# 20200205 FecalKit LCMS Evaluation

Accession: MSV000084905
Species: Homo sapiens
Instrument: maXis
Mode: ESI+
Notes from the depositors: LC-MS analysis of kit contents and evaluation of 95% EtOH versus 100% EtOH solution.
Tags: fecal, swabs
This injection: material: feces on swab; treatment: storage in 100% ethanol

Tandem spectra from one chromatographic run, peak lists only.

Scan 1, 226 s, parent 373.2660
121.072   13%; 133.077   20%; 159.095   13%; 180.083   17%; 199.127   19%; 239.164   14%; 247.153   15%; 256.144   12%; 334.651   15%; 355.255   100%; 356.266   23%; 371.171   14%; 371.225   12%; 373.266   33%

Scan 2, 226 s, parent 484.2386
150.067   16%; 152.046   13%; 180.080   15%; 271.131   22%; 331.153   39%; 359.152   100%; 360.155   38%; 382.339   14%; 383.341   49%; 401.354   15%; 481.313   43%; 482.236   20%; 482.316   20%; 484.242   69%

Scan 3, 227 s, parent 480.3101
180.081   4%; 331.154   3%; 359.152   14%; 382.339   53%; 383.344   19%; 400.352   13%; 401.361   3%; 480.310   100%

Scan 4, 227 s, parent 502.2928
120.053   3%; 126.066   5%; 166.063   6%; 180.079   6%; 181.083   4%; 185.113   3%; 253.118   3%; 258.132   3%; 293.178   3%; 313.138   3%; 382.339   45%; 383.342   14%; 384.343   6%; 502.294   100%

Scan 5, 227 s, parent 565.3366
168.081   23%; 180.082   46%; 227.143   20%; 287.163   36%; 300.168   36%; 315.158   55%; 412.257   24%; 422.239   83%; 423.247   46%; 424.251   33%; 547.326   68%; 563.241   21%; 563.350   66%; 565.339   100%

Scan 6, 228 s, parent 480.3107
166.066   4%; 180.083   5%; 271.131   3%; 293.181   3%; 331.155   3%; 359.155   12%; 380.316   3%; 382.339   59%; 383.341   14%; 384.349   4%; 400.353   18%; 401.355   5%; 478.308   4%; 480.310   100%

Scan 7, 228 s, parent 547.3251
180.081   13%; 213.120   7%; 224.113   6%; 225.125   8%; 239.136   5%; 271.131   13%; 272.139   23%; 297.149   21%; 298.154   50%; 420.219   9%; 422.235   17%; 423.241   13%; 545.310   32%; 547.327   100%

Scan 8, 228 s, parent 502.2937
160.054   7%; 180.082   11%; 289.146   7%; 293.167   10%; 334.133   7%; 380.322   10%; 382.337   46%; 383.350   8%; 384.344   11%; 499.179   7%; 499.290   8%; 500.209   8%; 500.293   7%; 502.294   100%

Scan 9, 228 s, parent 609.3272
124.049   6%; 164.049   4%; 180.081   97%; 181.085   13%; 287.127   6%; 303.159   100%; 304.162   19%; 305.173   5%; 482.222   9%; 483.229   4%; 484.239   12%; 607.310   10%; 609.325   26%

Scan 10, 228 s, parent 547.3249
180.083   21%; 213.122   8%; 225.119   17%; 239.141   7%; 271.130   6%; 272.139   30%; 297.146   22%; 298.155   73%; 299.158   7%; 421.226   8%; 422.239   20%; 423.239   10%; 545.308   31%; 547.328   100%

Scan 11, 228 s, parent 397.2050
145.080   6%; 166.063   6%; 194.083   5%; 199.085   7%; 212.086   9%; 213.096   6%; 226.105   8%; 257.089   6%; 272.114   100%; 273.121   20%; 274.122   5%; 319.129   6%; 395.222   16%; 397.208   9%

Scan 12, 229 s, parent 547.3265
126.065   9%; 180.078   18%; 239.139   12%; 271.133   8%; 272.138   37%; 283.133   8%; 297.147   50%; 298.155   80%; 299.157   16%; 303.157   8%; 422.237   39%; 423.245   11%; 545.311   44%; 547.329   100%

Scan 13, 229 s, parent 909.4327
180.081   8%; 231.069   4%; 345.173   4%; 419.209   4%; 465.190   5%; 506.192   4%; 550.250   5%; 564.263   5%; 595.355   6%; 615.268   5%; 643.259   16%; 757.339   4%; 907.014   5%; 909.429   100%

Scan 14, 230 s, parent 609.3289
124.050   7%; 164.048   9%; 180.082   100%; 181.086   13%; 182.061   6%; 303.158   85%; 304.163   17%; 482.224   14%; 483.228   5%; 484.240   10%; 607.309   11%; 609.329   27%

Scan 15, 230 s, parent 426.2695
122.069   7%; 126.069   7%; 168.079   6%; 180.081   8%; 211.103   8%; 227.135   10%; 241.153   8%; 271.127   7%; 300.174   7%; 301.179   69%; 302.180   21%; 371.252   8%; 378.287   6%; 426.272   100%

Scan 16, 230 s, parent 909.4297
180.084   30%; 263.107   8%; 303.160   8%; 325.146   13%; 345.170   11%; 465.195   8%; 591.317   10%; 595.346   10%; 643.265   20%; 644.271   8%; 905.391   9%; 906.399   16%; 907.424   9%; 909.437   100%

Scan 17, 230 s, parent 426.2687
111.056   4%; 180.084   7%; 198.099   5%; 241.149   5%; 285.156   7%; 293.168   5%; 301.178   31%; 302.182   9%; 351.079   4%; 371.251   5%; 373.265   5%; 424.129   6%; 424.260   5%; 426.271   100%

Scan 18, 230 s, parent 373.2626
100.993   20%; 135.093   20%; 145.077   20%; 147.092   23%; 152.044   19%; 180.080   32%; 187.126   23%; 197.114   19%; 225.083   24%; 338.245   20%; 355.253   56%; 356.269   21%; 371.250   23%; 373.267   100%

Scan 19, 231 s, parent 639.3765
180.081   15%; 285.146   8%; 301.140   9%; 329.136   5%; 343.155   15%; 344.164   41%; 345.166   10%; 468.246   74%; 469.247   18%; 593.332   100%; 594.335   34%; 595.339   9%; 637.325   7%; 639.374   51%

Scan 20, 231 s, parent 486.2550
120.053   16%; 126.066   24%; 152.047   26%; 166.064   41%; 168.082   23%; 180.082   96%; 181.083   24%; 194.063   69%; 275.157   14%; 293.178   48%; 305.173   34%; 383.338   18%; 484.285   15%; 486.257   100%

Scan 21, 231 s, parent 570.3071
161.111   14%; 168.079   14%; 180.081   38%; 255.197   35%; 353.169   13%; 412.312   46%; 413.316   36%; 431.336   15%; 510.288   25%; 511.289   18%; 549.335   14%; 550.338   14%; 567.394   18%; 570.308   100%

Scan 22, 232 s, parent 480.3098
382.339   100%; 383.342   30%; 480.311   21%

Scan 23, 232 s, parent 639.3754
180.082   17%; 211.106   11%; 285.145   14%; 301.142   22%; 302.145   7%; 343.156   19%; 344.162   48%; 345.164   11%; 468.244   99%; 469.249   29%; 593.332   100%; 594.338   47%; 595.339   7%; 639.376   59%

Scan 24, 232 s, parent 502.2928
180.081   9%; 210.058   6%; 382.339   100%; 383.342   25%; 502.294   66%

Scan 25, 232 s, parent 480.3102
382.338   100%; 383.342   30%; 480.310   25%

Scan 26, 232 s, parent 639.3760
180.082   13%; 285.146   13%; 301.143   17%; 329.139   10%; 343.155   23%; 344.164   46%; 345.167   11%; 468.245   71%; 469.248   28%; 593.335   100%; 594.336   38%; 595.338   11%; 637.313   8%; 639.373   55%

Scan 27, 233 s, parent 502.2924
180.084   16%; 210.059   6%; 345.173   4%; 382.338   100%; 383.345   14%; 384.341   7%; 500.275   4%; 502.293   86%

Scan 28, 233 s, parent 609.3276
124.050   6%; 164.048   8%; 180.082   100%; 181.085   9%; 182.061   4%; 287.126   5%; 303.159   94%; 304.162   21%; 305.174   8%; 484.241   36%; 485.243   6%; 609.329   38%

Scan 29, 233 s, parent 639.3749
180.082   59%; 285.145   19%; 301.143   13%; 303.160   29%; 343.157   27%; 344.163   57%; 345.168   20%; 347.151   34%; 468.246   99%; 469.250   44%; 593.333   100%; 594.338   40%; 637.322   20%; 639.375   47%

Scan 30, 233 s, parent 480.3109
313.143   5%; 382.338   100%; 383.342   26%; 480.312   12%

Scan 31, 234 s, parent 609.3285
124.050   7%; 164.048   6%; 180.081   100%; 181.084   13%; 182.062   5%; 287.126   5%; 303.159   81%; 304.163   16%; 305.172   7%; 484.241   26%; 485.242   7%; 609.329   29%

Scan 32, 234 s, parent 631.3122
166.069   9%; 180.080   29%; 202.066   28%; 204.045   11%; 205.053   13%; 305.184   10%; 321.182   12%; 325.139   25%; 328.127   10%; 329.136   100%; 330.142   27%; 331.155   10%; 628.324   9%; 631.310   97%

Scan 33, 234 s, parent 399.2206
107.021   23%; 108.054   9%; 150.069   17%; 166.067   4%; 168.081   82%; 169.082   7%; 180.077   5%; 274.131   29%; 275.135   7%; 275.163   14%; 293.174   100%; 294.175   20%; 397.214   4%; 399.222   67%

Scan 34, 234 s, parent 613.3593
180.082   100%; 181.085   12%; 303.159   7%; 305.174   30%; 306.178   5%; 613.361   12%

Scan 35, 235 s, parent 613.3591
180.082   100%; 181.085   13%; 303.159   6%; 305.175   46%; 306.178   9%; 613.360   19%

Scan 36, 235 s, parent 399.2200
107.021   22%; 108.054   8%; 150.067   10%; 166.062   5%; 168.081   72%; 169.084   10%; 274.132   18%; 275.161   16%; 293.174   100%; 294.178   10%; 397.234   5%; 399.220   54%

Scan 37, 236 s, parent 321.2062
83.056   7%; 126.065   9%; 136.087   31%; 137.092   4%; 178.103   7%; 194.096   10%; 196.114   100%; 197.116   14%; 261.180   18%; 321.207   57%

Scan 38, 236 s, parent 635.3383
148.050   13%; 180.082   34%; 202.067   15%; 206.062   11%; 303.158   11%; 327.160   8%; 331.151   82%; 332.156   9%; 343.154   6%; 343.189   8%; 345.136   8%; 347.149   12%; 633.334   8%; 635.342   100%

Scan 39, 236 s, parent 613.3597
180.082   100%; 181.084   10%; 305.174   46%; 306.177   8%; 613.359   20%

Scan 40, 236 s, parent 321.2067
83.053   5%; 120.054   5%; 126.064   5%; 136.087   41%; 137.038   5%; 178.105   6%; 194.100   7%; 196.115   100%; 197.118   8%; 261.179   10%; 321.207   37%

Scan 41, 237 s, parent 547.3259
180.081   5%; 225.121   8%; 227.138   5%; 299.163   100%; 300.170   33%; 301.178   27%; 302.183   6%; 422.239   8%; 424.252   25%; 425.255   5%; 426.263   19%; 427.270   6%; 545.346   6%; 547.328   66%

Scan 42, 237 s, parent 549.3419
180.082   3%; 225.121   4%; 227.136   4%; 241.156   5%; 299.163   55%; 300.169   37%; 301.177   28%; 302.181   5%; 424.254   17%; 425.256   9%; 426.268   11%; 427.275   3%; 547.326   27%; 549.342   100%

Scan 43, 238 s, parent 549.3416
225.122   5%; 227.138   3%; 241.155   4%; 271.129   3%; 285.147   3%; 299.164   46%; 300.171   56%; 301.177   18%; 302.178   3%; 424.253   10%; 425.260   9%; 426.268   6%; 547.326   8%; 549.342   100%

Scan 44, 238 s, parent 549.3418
225.122   6%; 226.128   3%; 227.137   4%; 241.153   4%; 271.130   4%; 285.146   4%; 299.163   47%; 300.171   65%; 301.176   15%; 424.253   8%; 425.261   10%; 426.267   5%; 547.326   3%; 549.342   100%

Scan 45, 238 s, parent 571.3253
126.064   6%; 148.056   9%; 180.082   8%; 321.146   22%; 322.154   25%; 323.159   11%; 402.246   6%; 403.251   6%; 446.237   12%; 447.240   19%; 448.250   28%; 449.267   6%; 569.321   9%; 571.323   100%

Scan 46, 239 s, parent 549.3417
225.122   5%; 226.128   3%; 227.137   4%; 241.154   4%; 271.130   5%; 285.147   3%; 299.163   49%; 300.171   72%; 301.175   15%; 424.252   8%; 425.260   11%; 426.265   4%; 549.342   100%

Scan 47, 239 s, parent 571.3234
148.047   4%; 180.083   9%; 202.068   5%; 277.157   4%; 305.173   5%; 321.145   16%; 322.155   20%; 323.161   12%; 403.257   5%; 446.239   12%; 447.243   15%; 448.252   13%; 449.256   4%; 571.327   100%

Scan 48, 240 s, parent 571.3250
126.067   4%; 180.083   4%; 297.146   4%; 321.148   13%; 322.155   13%; 323.161   7%; 446.238   6%; 447.242   15%; 448.251   17%; 449.257   4%; 527.331   5%; 569.249   4%; 569.307   4%; 571.324   100%

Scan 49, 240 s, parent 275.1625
83.053   21%; 122.069   38%; 124.048   14%; 126.067   60%; 127.069   20%; 135.044   18%; 136.051   20%; 150.069   100%; 151.070   24%; 164.050   14%; 225.120   16%; 226.130   21%; 227.138   15%; 275.161   31%

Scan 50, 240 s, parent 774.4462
180.081   30%; 181.088   6%; 197.089   11%; 198.091   7%; 345.172   13%; 357.173   73%; 358.174   22%; 470.266   11%; 482.260   5%; 649.363   34%; 650.364   20%; 758.406   5%; 772.439   5%; 774.446   100%

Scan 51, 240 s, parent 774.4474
180.083   8%; 197.088   7%; 305.170   2%; 345.170   7%; 357.172   42%; 358.179   8%; 470.262   3%; 482.262   7%; 595.348   3%; 649.358   20%; 650.364   9%; 651.366   2%; 772.428   4%; 774.447   100%

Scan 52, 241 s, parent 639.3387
168.044   6%; 180.082   100%; 181.085   11%; 305.174   15%; 306.177   4%; 345.170   5%; 347.151   97%; 348.154   20%; 470.259   9%; 636.345   7%; 639.338   24%

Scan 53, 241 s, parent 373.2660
119.059   8%; 145.079   8%; 151.089   9%; 159.093   12%; 161.111   8%; 171.095   9%; 180.081   11%; 187.131   8%; 199.131   10%; 213.145   9%; 337.242   8%; 355.253   100%; 356.257   31%; 373.266   55%

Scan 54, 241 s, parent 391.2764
81.040   6%; 133.075   8%; 145.078   6%; 147.095   6%; 159.095   15%; 161.112   9%; 173.110   7%; 180.083   7%; 309.246   13%; 337.241   22%; 355.254   100%; 356.260   20%; 373.268   52%; 374.266   11%

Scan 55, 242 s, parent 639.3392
168.044   6%; 180.082   99%; 181.086   11%; 305.174   16%; 345.171   5%; 347.151   100%; 348.154   19%; 470.261   8%; 639.340   23%

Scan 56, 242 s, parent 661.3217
148.051   3%; 180.082   21%; 190.027   4%; 202.065   27%; 305.175   5%; 315.157   27%; 316.159   5%; 327.158   16%; 347.149   3%; 357.133   64%; 358.137   9%; 367.157   3%; 369.135   10%; 661.322   100%

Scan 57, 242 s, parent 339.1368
168.079   8%; 180.081   100%; 181.082   11%; 189.999   12%; 192.011   6%; 206.031   13%; 208.009   21%; 210.025   5%; 220.014   8%; 224.041   8%; 226.022   21%; 244.030   5%; 257.113   5%; 339.139   8%

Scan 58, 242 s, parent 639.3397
168.044   5%; 180.082   92%; 181.085   11%; 305.175   15%; 345.171   6%; 347.151   100%; 348.154   19%; 470.262   9%; 639.339   23%

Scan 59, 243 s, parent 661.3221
148.051   6%; 180.082   20%; 190.069   3%; 202.066   34%; 315.155   29%; 316.161   9%; 327.159   12%; 328.162   3%; 357.133   68%; 358.136   9%; 367.152   4%; 369.135   14%; 492.240   3%; 661.321   100%

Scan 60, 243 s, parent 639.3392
180.082   100%; 181.084   12%; 305.175   11%; 345.170   5%; 347.151   72%; 348.155   14%; 470.259   7%; 639.341   15%

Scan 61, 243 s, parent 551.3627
126.065   4%; 198.096   4%; 227.137   4%; 228.146   3%; 272.135   4%; 299.163   16%; 300.172   29%; 301.178   63%; 302.181   16%; 425.257   5%; 426.269   58%; 427.272   19%; 549.342   31%; 551.359   100%

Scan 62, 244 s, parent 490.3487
161.111   13%; 178.100   5%; 180.081   5%; 255.194   11%; 256.201   4%; 273.208   24%; 371.246   5%; 383.287   10%; 412.313   14%; 413.318   4%; 430.324   57%; 431.328   15%; 472.338   7%; 490.349   100%

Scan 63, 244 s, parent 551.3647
122.070   4%; 126.066   4%; 166.064   7%; 227.135   4%; 241.152   4%; 272.134   3%; 299.162   14%; 300.169   19%; 301.178   55%; 302.181   12%; 426.269   46%; 427.269   18%; 549.341   25%; 551.358   100%

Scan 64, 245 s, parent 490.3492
159.094   4%; 161.110   16%; 164.085   4%; 255.196   14%; 273.208   24%; 274.209   4%; 383.286   14%; 384.294   4%; 412.314   15%; 413.317   4%; 430.326   58%; 431.330   19%; 472.339   12%; 490.349   100%

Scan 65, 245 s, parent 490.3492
121.038   3%; 161.110   9%; 162.114   2%; 255.197   6%; 273.208   14%; 274.209   2%; 383.288   7%; 412.314   10%; 413.314   3%; 430.326   42%; 431.330   13%; 472.339   6%; 487.261   3%; 490.350   100%

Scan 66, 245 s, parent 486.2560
161.110   42%; 178.102   8%; 180.080   10%; 255.196   21%; 273.208   48%; 285.112   9%; 345.135   17%; 346.143   13%; 361.165   27%; 383.290   15%; 412.314   27%; 430.326   82%; 472.337   10%; 486.256   100%

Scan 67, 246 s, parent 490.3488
121.037   3%; 161.111   8%; 255.195   6%; 273.208   13%; 274.211   3%; 383.287   7%; 384.289   2%; 412.314   9%; 430.326   41%; 431.329   12%; 432.335   3%; 472.339   6%; 487.259   3%; 490.349   100%

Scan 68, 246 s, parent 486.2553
161.111   29%; 180.083   6%; 255.197   17%; 273.106   6%; 273.207   39%; 345.136   6%; 346.142   11%; 361.168   34%; 362.168   6%; 383.287   26%; 412.314   19%; 430.326   76%; 472.337   11%; 486.256   100%

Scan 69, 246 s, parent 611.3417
148.051   13%; 150.068   46%; 166.065   25%; 168.081   87%; 180.082   44%; 181.086   10%; 273.149   9%; 275.162   38%; 293.175   100%; 294.176   18%; 305.175   14%; 608.322   17%; 609.326   15%; 611.343   57%

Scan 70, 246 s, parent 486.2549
121.038   5%; 133.077   6%; 161.111   19%; 165.069   6%; 255.197   17%; 273.207   32%; 345.137   7%; 346.140   7%; 361.170   18%; 383.286   17%; 412.315   30%; 430.327   71%; 472.337   13%; 486.257   100%

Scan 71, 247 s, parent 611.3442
108.054   10%; 150.068   46%; 166.065   18%; 168.082   86%; 180.081   21%; 233.149   7%; 275.161   43%; 291.159   12%; 293.173   100%; 294.178   24%; 321.168   9%; 608.314   8%; 609.324   11%; 611.346   78%

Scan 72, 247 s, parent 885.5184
180.081   11%; 343.156   33%; 344.159   9%; 468.246   8%; 508.243   6%; 510.259   9%; 595.346   10%; 635.347   22%; 760.433   20%; 761.432   8%; 881.491   6%; 882.487   7%; 883.504   20%; 885.516   100%

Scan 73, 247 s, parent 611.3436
150.068   33%; 166.065   5%; 168.081   60%; 169.084   6%; 180.082   18%; 233.148   6%; 275.164   26%; 276.165   4%; 293.173   100%; 294.178   19%; 305.174   8%; 321.172   5%; 609.320   7%; 611.344   87%

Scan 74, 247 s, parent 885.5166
180.082   17%; 343.154   53%; 344.158   10%; 466.224   11%; 468.245   17%; 509.246   11%; 510.263   9%; 593.333   11%; 635.341   28%; 636.343   10%; 760.431   19%; 761.437   10%; 883.500   20%; 885.521   100%

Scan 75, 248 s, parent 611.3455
150.069   34%; 168.080   61%; 169.085   5%; 180.082   27%; 181.087   5%; 233.147   6%; 275.162   21%; 276.165   7%; 293.173   97%; 294.177   23%; 305.176   8%; 321.172   6%; 609.323   6%; 611.345   100%

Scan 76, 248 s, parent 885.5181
180.082   13%; 343.155   39%; 344.160   20%; 466.227   8%; 468.244   15%; 470.258   5%; 593.324   8%; 635.343   13%; 636.344   13%; 760.428   13%; 761.423   9%; 882.477   8%; 883.503   12%; 885.516   100%

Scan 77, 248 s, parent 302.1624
86.065   6%; 112.047   15%; 123.018   14%; 141.045   8%; 149.037   3%; 164.086   3%; 169.045   10%; 179.112   8%; 180.081   7%; 215.052   9%; 228.110   4%; 243.133   8%; 300.148   27%; 302.165   100%

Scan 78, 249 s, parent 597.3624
166.064   10%; 168.080   5%; 180.082   33%; 285.143   6%; 287.162   5%; 303.158   7%; 305.174   24%; 345.172   42%; 346.172   12%; 430.264   23%; 431.265   8%; 470.261   56%; 471.262   11%; 595.348   100%

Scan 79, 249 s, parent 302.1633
84.050   4%; 112.048   5%; 123.018   15%; 138.067   4%; 179.111   4%; 180.080   7%; 189.072   3%; 215.056   3%; 237.168   6%; 243.132   11%; 244.134   3%; 265.162   6%; 300.149   6%; 302.163   100%

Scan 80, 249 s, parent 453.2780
126.066   4%; 180.081   5%; 191.085   2%; 237.130   2%; 253.063   2%; 265.091   2%; 322.142   2%; 393.253   3%; 406.299   5%; 407.303   2%; 451.179   3%; 451.256   6%; 451.294   2%; 453.277   100%

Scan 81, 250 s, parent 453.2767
126.068   2%; 180.084   5%; 187.128   3%; 203.158   2%; 293.174   3%; 351.248   1%; 352.249   2%; 393.249   5%; 399.325   2%; 406.306   5%; 451.210   3%; 451.263   3%; 451.335   2%; 453.278   100%

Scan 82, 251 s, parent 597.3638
166.063   7%; 180.082   100%; 181.084   8%; 245.151   7%; 287.161   11%; 288.146   7%; 305.176   38%; 345.171   41%; 346.172   9%; 430.265   79%; 431.269   19%; 470.260   38%; 471.264   21%; 595.349   80%

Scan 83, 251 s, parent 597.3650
166.066   17%; 180.082   79%; 245.150   12%; 285.145   11%; 305.173   36%; 306.175   10%; 345.171   49%; 346.174   15%; 430.264   100%; 431.268   27%; 470.259   48%; 471.262   18%; 595.349   73%; 597.360   11%

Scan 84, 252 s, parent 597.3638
126.067   7%; 166.065   7%; 180.081   62%; 181.084   6%; 285.144   8%; 305.173   28%; 345.170   46%; 346.176   7%; 430.264   73%; 431.266   18%; 470.261   42%; 471.265   12%; 595.349   100%; 597.360   7%

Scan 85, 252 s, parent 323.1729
108.055   6%; 146.038   7%; 161.062   6%; 180.081   10%; 182.074   5%; 202.100   8%; 225.031   8%; 228.160   5%; 240.261   7%; 241.177   6%; 260.114   8%; 263.147   11%; 315.691   8%; 323.173   100%

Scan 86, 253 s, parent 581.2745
126.067   8%; 166.067   6%; 180.081   11%; 200.100   6%; 246.093   13%; 257.146   7%; 386.175   5%; 505.321   6%; 539.264   12%; 564.283   6%; 579.231   6%; 579.265   12%; 579.331   17%; 581.273   100%

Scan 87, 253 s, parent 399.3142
145.078   30%; 149.111   25%; 166.064   100%; 168.075   30%; 180.081   56%; 184.084   25%; 211.087   26%; 231.069   36%; 269.162   27%; 381.309   88%; 382.305   34%; 388.209   41%; 397.230   33%; 397.303   57%

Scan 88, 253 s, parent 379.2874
81.040   3%; 147.057   5%; 151.052   3%; 171.096   3%; 175.055   3%; 175.092   4%; 227.163   3%; 273.169   4%; 290.200   3%; 344.248   13%; 345.254   4%; 361.277   69%; 362.277   17%; 379.288   100%

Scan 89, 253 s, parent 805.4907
148.089   21%; 180.081   100%; 181.086   10%; 209.111   15%; 305.174   26%; 343.192   15%; 388.216   34%; 389.217   10%; 501.303   50%; 502.312   13%; 511.288   9%; 513.303   80%; 514.307   23%; 805.487   22%

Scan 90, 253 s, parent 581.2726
180.084   14%; 223.099   7%; 234.042   6%; 239.139   7%; 246.092   7%; 303.153   7%; 305.173   8%; 479.261   9%; 480.249   9%; 539.259   9%; 578.336   10%; 579.232   10%; 579.432   7%; 581.273   100%

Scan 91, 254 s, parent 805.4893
148.089   21%; 180.082   90%; 181.085   14%; 209.110   19%; 293.178   7%; 305.174   24%; 343.192   12%; 388.215   27%; 389.219   9%; 501.304   43%; 502.305   16%; 513.305   100%; 514.306   37%; 805.490   19%
